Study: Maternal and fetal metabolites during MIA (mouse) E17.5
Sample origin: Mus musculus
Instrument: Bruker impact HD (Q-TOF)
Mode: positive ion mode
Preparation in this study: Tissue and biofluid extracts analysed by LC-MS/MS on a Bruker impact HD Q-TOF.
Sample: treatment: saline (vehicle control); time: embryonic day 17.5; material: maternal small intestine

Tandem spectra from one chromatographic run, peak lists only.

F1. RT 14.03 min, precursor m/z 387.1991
mz,intensity
387.1999,100
385.2560,35
341.1931,24
283.1578,13
190.9020,5
216.9178,5
132.0990,4
193.0422,4
304.9702,4
325.2021,4
227.1678,4
284.8352,4
385.1587,4
126.0020,4
346.9694,4
117.9605,4
260.9518,4
346.7260,4

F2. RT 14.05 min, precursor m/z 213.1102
mz,intensity
213.1105,100
130.0847,23
199.0646,9
84.0807,7
153.1575,6
157.0630,3

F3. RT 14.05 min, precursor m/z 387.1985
mz,intensity
387.1994,100
385.2681,39
90.9772,11
341.1958,10
80.9471,8
135.0102,5
339.3583,5
169.0508,5
199.0662,5
322.9821,5
362.1660,5
82.9454,4
199.1318,4
247.0202,4
385.0872,4
287.1922,4
339.1687,4
184.8881,4

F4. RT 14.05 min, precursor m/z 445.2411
mz,intensity
445.2414,100
443.3433,12
443.3007,12
399.2315,5
217.0877,4
107.9589,4
385.2664,4
179.0725,4
223.0618,4
402.9216,3
243.0863,3
401.0776,3
283.1539,3
152.0260,3
229.1197,3
219.0117,3
342.1982,3
401.0588,3

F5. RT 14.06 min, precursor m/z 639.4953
mz,intensity
639.4989,100
637.9251,5
87.0447,3
490.3369,3
513.0056,3
215.0691,2
296.1889,2
574.5121,2
200.1097,2
264.1863,2
99.0820,2
190.9058,2
617.4010,2
637.1521,2
263.2289,2
210.0864,2
360.2524,2
227.1724,2

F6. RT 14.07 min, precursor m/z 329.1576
mz,intensity
329.1566,100
304.9106,13
253.9068,11
281.8992,10
263.8863,10
327.1386,8
286.9943,8
142.1204,7
234.8642,7
215.8880,7
90.9750,6
284.8151,5
324.8121,5
158.9665,5
283.1500,5
248.9050,5
119.9586,5
305.9113,5

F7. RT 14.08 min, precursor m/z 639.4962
mz,intensity
639.4960,100
337.2791,3
637.5308,2
87.0437,2
637.9217,2
369.2237,2
99.1126,2
636.4905,1
359.2370,1
636.4373,1
626.6967,1
637.4322,1
197.1658,1
256.1625,1
139.0648,1
306.8239,1
164.9206,1
592.0020,1

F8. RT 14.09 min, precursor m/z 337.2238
mz,intensity
79.0567,100
95.0818,94
299.2031,94
179.0880,88
172.1091,82
239.1548,82
335.2265,82
321.3177,79
97.0979,73
199.1337,73
323.6956,73
154.9940,70
161.1359,67
171.1036,67
195.0636,67
319.2944,64
216.0106,58
253.1844,58

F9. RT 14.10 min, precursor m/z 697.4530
mz,intensity
697.4581,100
80.9477,88
639.4980,73
640.5001,42
82.9431,11
695.4738,8
648.4241,7
81.0308,7
675.9534,7
611.8875,6
694.7711,5
87.0436,5
683.0754,5
115.9617,5
686.1224,5
579.9155,4
694.9878,4
694.4771,4

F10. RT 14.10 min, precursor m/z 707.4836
mz,intensity
639.4971,100
640.4987,40
705.8038,11
641.4975,11
705.4625,8
704.9832,6
704.4457,5
579.9808,3
303.2299,3
707.4767,3

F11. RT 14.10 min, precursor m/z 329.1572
mz,intensity
329.1606,100
304.9173,10
90.9768,9
281.9032,9
263.8932,9
323.9514,9
207.1641,8
260.8741,8
235.8919,7
240.8853,7
313.2078,7
254.9057,6
303.9938,6
259.8762,5
289.1157,5
191.1734,5
245.8781,5
262.8956,5

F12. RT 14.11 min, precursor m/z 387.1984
mz,intensity
387.1988,100
385.2552,34
385.2979,10
342.1992,6
341.1905,5
174.1361,5
196.0948,4
339.3092,4
324.1698,3
80.9493,3
205.0964,3
243.2132,3
117.9619,3
239.2414,3
340.9626,3
385.3719,2
257.1042,2
135.9258,2

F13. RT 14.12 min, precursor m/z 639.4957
mz,intensity
639.4946,100
637.9426,9
637.4354,7
337.2698,6
87.0434,5
316.7041,3
185.1603,3
636.6827,3
636.3953,3
637.6089,3
117.0909,3
222.1389,3
80.9498,3
379.0021,3
115.9635,2
600.5602,2
203.1333,2
617.3970,2

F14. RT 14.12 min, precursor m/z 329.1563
mz,intensity
281.9007,100
282.8948,95
263.8885,59
250.1034,56
262.8982,54
212.8777,52
264.8934,51
284.1496,46
118.9765,41
128.9626,39
287.1772,38
90.9762,36
158.9639,34
227.8699,34
253.9090,34
261.1458,34
217.8922,33
283.1538,33

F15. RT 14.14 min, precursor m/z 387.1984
mz,intensity
387.1974,100
385.2591,35
341.1772,10
318.9886,6
184.8874,6
325.2186,6
345.2033,6
82.9466,6
218.9153,5
183.0766,5
284.8070,5
385.1730,5
345.7577,5
330.1677,4
215.1113,4
328.1993,4
341.1000,4
385.0612,4

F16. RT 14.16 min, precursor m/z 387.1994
mz,intensity
387.1976,100
385.2589,47
341.1884,25
385.2966,18
149.0241,6
341.9738,6
90.9761,5
343.7635,5
341.7874,5
325.1996,5
290.9543,5
348.3473,5
297.2239,4
383.0466,4
221.2292,4
322.9802,4
337.1811,4
80.9468,3

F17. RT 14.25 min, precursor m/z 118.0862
mz,intensity
118.0860,100
76.9292,6

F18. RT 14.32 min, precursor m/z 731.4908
mz,intensity
687.4435,100
686.4398,77
688.4456,21
727.9783,4
685.4395,3
689.4575,3

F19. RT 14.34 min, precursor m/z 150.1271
mz,intensity
150.1290,100
135.1021,12
134.0747,9
91.0496,9
123.9764,8
134.0919,8
82.9445,6
90.9677,5
126.0641,4

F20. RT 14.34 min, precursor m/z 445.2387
mz,intensity
445.2440,100
390.7100,43
390.2152,41
353.6798,28
353.1797,26
354.1776,20
391.2149,17
381.2080,14
389.7132,13
391.7130,10
400.2380,9
352.6758,8
403.2158,8
399.2358,8
402.2143,8
443.3416,7
401.7133,7
354.6751,7

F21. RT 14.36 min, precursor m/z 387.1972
mz,intensity
387.1974,100
385.2565,40
385.2937,19
341.1926,17
80.9475,14
90.9755,7
243.2512,6
216.9193,6
217.1209,5
317.0864,5
351.1946,5
263.0261,4
269.0408,4
284.2418,4
385.1786,4
184.8925,3
299.1342,3
322.9217,3

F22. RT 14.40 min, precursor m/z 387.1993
mz,intensity
387.2010,100
385.2543,22
158.9619,7
80.9472,7
302.8071,5
216.9218,5
200.8601,4
154.9591,4
218.9269,4
304.2327,4
330.9950,4
316.2039,4
172.0167,3
90.9766,3
284.8176,3
287.0969,3
252.8771,3
259.1257,3

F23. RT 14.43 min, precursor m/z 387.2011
mz,intensity
387.1961,100
385.2581,32
216.9242,11
341.1903,11
80.9467,11
338.9885,9
217.1038,7
140.9677,7
295.1906,6
212.1307,5
260.8352,5
283.1470,5
140.0679,5
343.9707,5
344.7331,5
134.0168,4
245.0329,4
385.1745,4

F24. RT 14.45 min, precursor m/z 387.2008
mz,intensity
387.2014,100
385.2565,35
218.9217,15
385.2952,11
135.0026,8
341.1888,7
216.9275,7
121.9227,6
284.8231,6
302.9975,5
198.9145,5
317.2022,5
299.1385,5
276.9637,4
385.1278,4
157.9913,4
268.9786,4
287.1783,4

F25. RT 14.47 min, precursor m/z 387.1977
mz,intensity
387.1986,100
385.2593,38
385.2868,29
216.9206,18
385.2170,13
218.9229,8
341.1931,6
82.9441,6
217.9292,5
288.9497,5
90.9787,5
146.9085,4
270.9608,4
347.9915,4
85.1015,3
216.8536,3
339.3484,3
342.7719,3

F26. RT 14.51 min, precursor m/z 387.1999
mz,intensity
387.1989,100
385.2576,57
385.2933,26
80.9489,19
82.9340,14
341.1948,14
218.0974,11
283.1502,10
342.1996,10
284.2797,9
304.9592,9
316.9794,9
270.8821,9
275.0832,8
109.1023,7
173.0035,7
385.1570,7
162.9959,7

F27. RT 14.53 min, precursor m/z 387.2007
mz,intensity
387.1970,100
385.2534,41
385.2872,35
80.9481,19
216.9268,12
341.2090,11
155.9159,8
182.9059,7
362.2500,6
265.1551,6
326.2255,6
173.0210,6
90.9723,5
96.9209,5
322.8012,5
75.0987,5
272.9816,5
314.8244,5

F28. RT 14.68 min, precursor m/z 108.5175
mz,intensity
98.0130,100
97.0089,32
96.0088,16
87.0045,15
106.0128,12
100.9391,11
97.9857,10
105.0155,9
98.1336,9
82.9944,8
79.9365,5

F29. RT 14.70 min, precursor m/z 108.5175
mz,intensity
98.0135,100
96.0092,93
87.0037,82
99.0111,9
95.0125,9
77.9989,8
107.0155,8
85.9947,7
97.0095,7
97.9498,6
105.0163,5
74.9999,5
97.0288,4
98.9867,4
106.0127,4
101.0077,3

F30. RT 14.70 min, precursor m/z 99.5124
mz,intensity
97.0098,100
88.0037,29
87.0035,29
96.0092,27
98.0078,21
90.9474,6

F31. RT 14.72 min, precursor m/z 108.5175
mz,intensity
87.0036,100
96.0101,88
98.0140,48
86.0073,20
104.0140,13
105.0158,10
77.9991,9
106.0130,9
99.0133,7
97.0102,6
90.9036,5
87.0975,4
88.0070,4
105.1447,4
104.0979,4
99.9455,4
89.9385,3
87.1147,3

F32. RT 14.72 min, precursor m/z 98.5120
mz,intensity
96.0096,100
87.0041,84
97.0102,58
88.0043,16
89.0089,15
90.9470,14
77.9974,13
86.0070,12
88.0235,9
82.8776,9
74.9410,7
95.9796,6
95.0114,5
89.9408,4

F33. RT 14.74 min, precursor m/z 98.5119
mz,intensity
96.0089,100
87.0044,59
97.0093,24
88.0232,11
88.0036,8
78.9995,3

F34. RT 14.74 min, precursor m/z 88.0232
mz,intensity
86.0060,100
85.0076,39
82.9972,31
74.9343,22

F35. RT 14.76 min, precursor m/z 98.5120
mz,intensity
87.0041,100
96.0092,100
86.0060,9
88.0052,5
90.9484,4
97.0110,4

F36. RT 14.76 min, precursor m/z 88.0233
mz,intensity
86.0052,100
77.9988,54
86.5070,26

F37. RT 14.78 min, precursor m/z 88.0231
mz,intensity
86.0067,100
77.9975,36
82.9982,15
83.9151,11
78.0981,9

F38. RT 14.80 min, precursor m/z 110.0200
mz,intensity
87.0041,100
96.0092,91
99.0130,34
98.0131,10
105.0145,8
86.0064,8
95.0106,5
77.9983,4
90.9466,4
106.0143,4
108.0184,3
97.0100,3

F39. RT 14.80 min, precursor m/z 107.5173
mz,intensity
86.0063,100
87.0038,83
96.0094,76
95.0108,63
93.0188,40
94.9969,38
88.9520,36
95.0783,33
97.9935,28
88.9042,15
79.9323,12

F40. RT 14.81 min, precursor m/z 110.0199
mz,intensity
87.0041,100
96.0092,76
99.0131,31
98.0145,13
105.0149,12
86.0061,6
77.9994,6
110.0191,4
97.0110,4
106.0162,4
95.0112,3

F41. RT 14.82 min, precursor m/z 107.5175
mz,intensity
86.0048,100
95.0093,63
104.0168,29
93.0191,18
87.0038,16
77.9996,15
86.0397,15
97.0061,14
103.9578,14
90.9012,11
85.9477,9

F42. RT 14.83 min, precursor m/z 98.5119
mz,intensity
96.0093,100
87.0042,93
97.0095,8
86.0059,5
90.9470,4
95.0118,4
77.9982,3

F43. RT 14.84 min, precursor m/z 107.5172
mz,intensity
95.0125,100
87.0030,53
86.0063,40
96.0097,22
97.9511,19
84.0063,12
98.0130,10
92.9532,9
98.9465,9
80.9285,5
88.9440,5
97.9209,4

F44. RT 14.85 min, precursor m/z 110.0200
mz,intensity
87.0041,100
96.0092,74
99.0132,35
98.0136,13
105.0143,8
95.0113,7
77.9993,5
86.0065,5
110.0213,4
108.0180,4
99.9480,4
97.0093,4
107.0195,4

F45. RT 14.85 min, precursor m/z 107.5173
mz,intensity
86.0066,100
95.0121,36
77.0016,22
96.0091,18
78.9932,11
94.9933,11
93.0210,10
96.9512,8
94.0185,8
97.9501,8
97.0060,7
105.0145,7
88.9500,6

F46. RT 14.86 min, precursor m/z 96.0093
mz,intensity
96.0118,100
86.0061,44
87.0037,35
86.9248,9
94.0125,8

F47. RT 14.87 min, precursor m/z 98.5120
mz,intensity
87.0040,100
96.0093,93
86.0057,10
97.0088,7
90.9482,4
77.9993,4
95.0114,4

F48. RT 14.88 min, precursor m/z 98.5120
mz,intensity
96.0092,100
87.0040,83
86.0076,6
90.9466,6
97.0100,5
95.0100,5

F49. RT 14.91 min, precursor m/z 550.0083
mz,intensity
526.9940,100
527.4920,28
538.5018,17
133.9701,14
115.9590,13
527.9955,13
536.9971,12
525.9986,11
526.5013,8
528.9918,8
537.9944,6
537.5035,5
113.9652,4
202.9548,4
321.9296,4
539.5017,4
538.9933,4
433.9483,4

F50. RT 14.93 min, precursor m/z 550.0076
mz,intensity
526.9942,100
527.4971,35
538.5001,16
133.9700,16
115.9604,12
536.9960,11
151.9802,10
526.4926,8
527.9985,7
537.9992,7
525.9965,7
528.4995,6
247.9337,4
539.4983,4
470.9870,4
321.9327,3
537.5324,3
540.5067,3

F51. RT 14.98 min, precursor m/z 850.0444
mz,intensity
808.0018,100
850.0483,71
675.9778,31
809.0060,16
543.9603,14
563.9705,13
431.9510,12
175.9879,10
411.9404,6
655.9846,6
451.9510,6
693.9832,6
236.9638,5
319.9330,5
245.9330,4
564.9681,4
695.9875,4
248.9030,4

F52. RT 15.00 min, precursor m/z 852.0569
mz,intensity
807.9943,100
850.0439,74
675.9765,41
319.9306,28
809.0122,25
655.9738,13
583.9740,12
523.9506,9
431.9479,9
359.9384,9
563.9680,9
245.9374,8
339.9327,8
451.9644,7
454.9528,6
695.9858,6
693.9874,6
696.9871,6
